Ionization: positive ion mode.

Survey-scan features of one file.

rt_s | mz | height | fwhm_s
185 | 732.833 | 1.2e4 | 2
185 | 745.847 | 1.2e4 | 2
185 | 759.294 | 1.1e4 | 2
185 | 488.557 | 1.1e4 | 2
185 | 484.247 | 9.2e3 | 2
185 | 443.775 | 8.3e3 | 1
185 | 597.685 | 8.0e3 | 2
185 | 442.207 | 7.9e3 | 2
185 | 489.227 | 7.9e3 | 2
185 | 380.149 | 7.1e3 | 2
185 | 636.325 | 7.1e3 | 1
185 | 444.861 | 7.0e3 | 2
185 | 664.323 | 6.2e3 | 3
185 | 588.874 | 5.9e3 | 3
185 | 366.923 | 5.8e3 | 2
185 | 366.674 | 5.7e3 | 2
185 | 597.078 | 2.9e4 | 2
185 | 597.487 | 1.7e4 | 3
185 | 506.530 | 1.4e4 | 2
185 | 558.613 | 1.2e4 | 2
185 | 817.928 | 1.1e4 | 2
185 | 786.057 | 8.0e3 | 2
185 | 436.258 | 7.2e3 | 3
185 | 836.906 | 7.0e3 | 2
185 | 536.916 | 6.3e3 | 2
185 | 380.157 | 6.2e3 | 3
185 | 380.404 | 6.0e3 | 2
185 | 607.795 | 5.9e3 | 1
185 | 614.289 | 3.5e4 | 2
185 | 792.432 | 1.6e4 | 2
185 | 422.514 | 1.2e4 | 2
185 | 633.262 | 1.1e4 | 2
185 | 491.257 | 1.0e4 | 2
185 | 404.537 | 8.2e3 | 2
185 | 605.678 | 6.5e3 | 2
185 | 625.282 | 6.4e3 | 2
185 | 628.314 | 5.9e3 | 3
185 | 503.274 | 5.8e3 | 3
185 | 736.387 | 5.8e3 | 2
185 | 756.603 | 5.4e3 | 2
185 | 307.902 | 5.4e3 | 2
185 | 848.425 | 5.4e3 | 2
185 | 627.645 | 5.1e3 | 2
185 | 466.763 | 1.3e4 | 1
185 | 486.287 | 1.1e4 | 3
185 | 556.990 | 9.6e3 | 3
185 | 756.859 | 8.4e3 | 2
185 | 605.888 | 7.6e3 | 2
185 | 558.828 | 7.2e3 | 2
185 | 422.843 | 7.1e3 | 2
185 | 436.758 | 6.7e3 | 3
185 | 541.786 | 6.4e3 | 2
185 | 569.501 | 5.8e3 | 2
185 | 397.550 | 5.8e3 | 1
186 | 606.302 | 1.4e4 | 3
186 | 569.297 | 7.9e3 | 2
186 | 539.627 | 6.5e3 | 3
186 | 590.002 | 6.1e3 | 3
186 | 634.853 | 5.5e3 | 2
186 | 726.831 | 2.5e4 | 3
186 | 442.759 | 1.9e4 | 2
186 | 536.578 | 1.6e4 | 3
186 | 443.009 | 1.5e4 | 2
186 | 423.574 | 1.4e4 | 2
186 | 609.791 | 1.1e4 | 2
186 | 459.753 | 7.6e3 | 2
186 | 497.542 | 7.4e3 | 2
186 | 590.347 | 6.3e3 | 2
186 | 539.942 | 5.7e3 | 2
186 | 548.755 | 5.5e3 | 2
186 | 740.981 | 5.4e3 | 3
186 | 406.865 | 2.0e4 | 2
186 | 547.804 | 1.2e4 | 2
186 | 486.586 | 1.1e4 | 2
186 | 498.482 | 1.1e4 | 2
186 | 601.812 | 9.5e3 | 2
186 | 402.681 | 9.4e3 | 2
186 | 642.898 | 7.3e3 | 2
186 | 643.093 | 7.1e3 | 2
186 | 803.618 | 6.1e3 | 2
186 | 803.371 | 5.8e3 | 4
187 | 243.206 | 1.4e4 | 2
187 | 548.052 | 1.3e4 | 3
187 | 402.931 | 8.7e3 | 2
187 | 976.476 | 6.4e3 | 2
187 | 236.999 | 5.9e3 | 9
187 | 879.101 | 5.9e3 | 2
187 | 730.390 | 5.7e3 | 3
187 | 640.338 | 5.4e3 | 3
187 | 498.232 | 1.0e4 | 3
187 | 549.242 | 6.4e3 | 2
187 | 688.832 | 5.7e3 | 2
187 | 481.751 | 1.8e4 | 2
187 | 984.473 | 1.6e4 | 2
187 | 962.488 | 1.5e4 | 3
187 | 471.485 | 1.1e4 | 1
187 | 503.733 | 8.2e3 | 1
187 | 321.499 | 7.1e3 | 2
187 | 823.453 | 6.9e3 | 2
187 | 978.459 | 6.0e3 | 2
187 | 556.328 | 5.3e3 | 2
188 | 482.249 | 1.2e4 | 2
188 | 793.440 | 1.1e4 | 2
188 | 492.252 | 8.8e3 | 2
188 | 476.229 | 8.7e3 | 3
188 | 461.752 | 8.4e3 | 2
188 | 664.142 | 6.7e3 | 2
188 | 655.884 | 5.7e3 | 2
188 | 912.502 | 1.7e4 | 2
188 | 475.730 | 1.4e4 | 3
188 | 317.491 | 1.0e4 | 2
188 | 467.746 | 7.8e3 | 3
188 | 194.156 | 7.4e3 | 3
188 | 272.936 | 7.3e3 | 5
188 | 675.355 | 7.0e3 | 2
188 | 567.274 | 6.2e3 | 3
188 | 497.721 | 5.6e3 | 2
188 | 456.752 | 5.6e3 | 2
188 | 273.166 | 1.2e4 | 4
188 | 455.243 | 1.1e4 | 2
188 | 535.586 | 1.0e4 | 3
188 | 348.665 | 1.0e4 | 2
188 | 317.486 | 8.6e3 | 3
188 | 658.369 | 8.5e3 | 3
189 | 545.255 | 1.4e4 | 2
189 | 717.347 | 1.2e4 | 3
189 | 444.264 | 7.6e3 | 2
189 | 545.005 | 1.3e4 | 1
189 | 260.185 | 1.7e4 | 2
189 | 229.139 | 1.5e4 | 4
189 | 552.747 | 1.2e4 | 2
189 | 736.327 | 1.1e4 | 2
189 | 543.767 | 1.1e4 | 2
189 | 552.498 | 1.0e4 | 2
189 | 450.501 | 9.6e3 | 2
189 | 600.665 | 9.6e3 | 3
189 | 539.265 | 7.7e3 | 2
189 | 539.520 | 6.8e3 | 2
189 | 968.909 | 6.6e3 | 2
189 | 541.254 | 6.5e3 | 2
189 | 616.241 | 6.3e3 | 2
189 | 450.751 | 6.1e3 | 2
189 | 725.011 | 6.0e3 | 2
190 | 723.675 | 3.6e4 | 2
190 | 543.015 | 3.1e4 | 2
190 | 718.352 | 2.4e4 | 3
190 | 724.344 | 2.2e4 | 2
190 | 239.088 | 1.7e4 | 3
190 | 600.001 | 1.5e4 | 3
190 | 724.675 | 1.3e4 | 2
190 | 450.256 | 1.0e4 | 2
190 | 904.882 | 9.0e3 | 2
190 | 731.001 | 6.8e3 | 2
190 | 731.674 | 6.7e3 | 2
190 | 539.017 | 5.7e3 | 2
190 | 394.196 | 1.3e4 | 2
190 | 495.603 | 9.5e3 | 3
190 | 599.689 | 7.4e3 | 2
190 | 459.738 | 5.8e3 | 3
190 | 496.271 | 5.1e3 | 3
190 | 599.490 | 9.1e3 | 3
190 | 599.289 | 6.6e3 | 2
190 | 749.110 | 6.6e3 | 2
190 | 609.307 | 6.6e3 | 2
190 | 436.694 | 1.2e4 | 3
190 | 237.002 | 5.8e3 | 5
190 | 750.569 | 5.5e3 | 2
191 | 853.402 | 1.7e4 | 2
191 | 436.945 | 1.2e4 | 3
191 | 241.105 | 1.0e4 | 2
191 | 638.256 | 5.7e3 | 1
191 | 218.151 | 5.2e3 | 2
191 | 521.807 | 3.3e4 | 2
191 | 477.305 | 1.5e4 | 2
191 | 612.880 | 1.3e4 | 2
191 | 581.926 | 1.1e4 | 2
191 | 505.296 | 9.1e3 | 2
191 | 532.794 | 6.3e3 | 2
191 | 582.654 | 8.7e3 | 2
191 | 452.038 | 8.3e3 | 2
191 | 544.288 | 6.6e3 | 2
191 | 827.379 | 6.3e3 | 2
192 | 564.790 | 1.4e4 | 2
192 | 564.540 | 9.4e3 | 2
192 | 604.315 | 8.4e3 | 2
192 | 452.233 | 6.3e3 | 1
192 | 451.833 | 6.2e3 | 2
192 | 581.322 | 6.1e3 | 2
192 | 574.310 | 5.3e3 | 3
192 | 286.227 | 2.3e4 | 2
192 | 608.623 | 1.4e4 | 2
192 | 912.932 | 1.0e4 | 2
192 | 621.275 | 5.2e3 | 2
192 | 626.866 | 9.8e3 | 2
192 | 735.069 | 8.5e3 | 2
192 | 923.068 | 7.2e3 | 2
192 | 604.565 | 5.7e3 | 2
193 | 548.793 | 3.0e4 | 2
193 | 430.243 | 2.1e4 | 2
193 | 378.848 | 5.3e3 | 2
